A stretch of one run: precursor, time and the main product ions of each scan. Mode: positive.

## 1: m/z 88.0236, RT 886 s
1. {78.0006, 31.49}
2. {86.0069, 100.00}

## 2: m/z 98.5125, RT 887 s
1. {78.0000, 4.86}
2. {87.0045, 77.39}
3. {90.9479, 6.47}
4. {95.0123, 3.16}
5. {96.0098, 100.00}

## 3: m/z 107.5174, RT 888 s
1. {86.0076, 78.03}
2. {87.0070, 89.01}
3. {90.9028, 32.93}
4. {93.0204, 37.79}
5. {94.9788, 21.95}
6. {96.0062, 100.00}
7. {97.0093, 25.61}
8. {97.9482, 35.38}
9. {105.0321, 25.61}

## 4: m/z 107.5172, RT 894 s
1. {84.0162, 29.08}
2. {86.0071, 100.00}
3. {87.0047, 34.89}
4. {93.0205, 82.57}
5. {95.0085, 46.51}
6. {96.0101, 39.53}
7. {97.9506, 29.08}
8. {101.9451, 33.72}

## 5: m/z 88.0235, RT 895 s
1. {77.5002, 18.83}
2. {83.1253, 24.69}
3. {86.0088, 100.00}

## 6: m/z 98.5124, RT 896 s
1. {77.0010, 3.16}
2. {78.0035, 6.53}
3. {86.0063, 4.80}
4. {86.9136, 4.28}
5. {87.0047, 100.00}
6. {90.9489, 5.51}
7. {95.0123, 3.06}
8. {96.0099, 80.52}
9. {97.0109, 3.57}

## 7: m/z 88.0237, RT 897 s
1. {78.0008, 100.00}
2. {86.0044, 34.23}

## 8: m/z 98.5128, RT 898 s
1. {77.9999, 6.16}
2. {80.9953, 5.26}
3. {86.0081, 29.17}
4. {87.0050, 100.00}
5. {88.9515, 4.35}
6. {89.8785, 3.44}
7. {95.0086, 8.51}
8. {96.0101, 52.54}

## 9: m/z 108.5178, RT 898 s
1. {77.9990, 11.54}
2. {87.0054, 100.00}
3. {88.0027, 9.53}
4. {90.9477, 19.40}
5. {95.0114, 9.70}
6. {96.0092, 43.31}
7. {97.0089, 10.20}
8. {99.0122, 10.37}
9. {99.9498, 48.17}
10. {105.0163, 9.03}

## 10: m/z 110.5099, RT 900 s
1. {78.0007, 10.75}
2. {86.0077, 8.99}
3. {87.0051, 100.00}
4. {90.9470, 9.15}
5. {95.0116, 6.74}
6. {96.0098, 61.08}
7. {97.0120, 9.63}
8. {99.9499, 13.88}
9. {105.0114, 4.57}
10. {106.0151, 4.50}

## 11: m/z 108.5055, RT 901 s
1. {77.9999, 4.25}
2. {86.0082, 13.26}
3. {87.0051, 100.00}
4. {94.9993, 4.50}
5. {95.0162, 4.63}
6. {96.0103, 31.54}
7. {98.0167, 4.38}
8. {99.0147, 8.75}
9. {99.9467, 15.58}
10. {105.0188, 7.59}

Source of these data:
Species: Mus musculus
Acquired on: maXis
Material: cecum
Data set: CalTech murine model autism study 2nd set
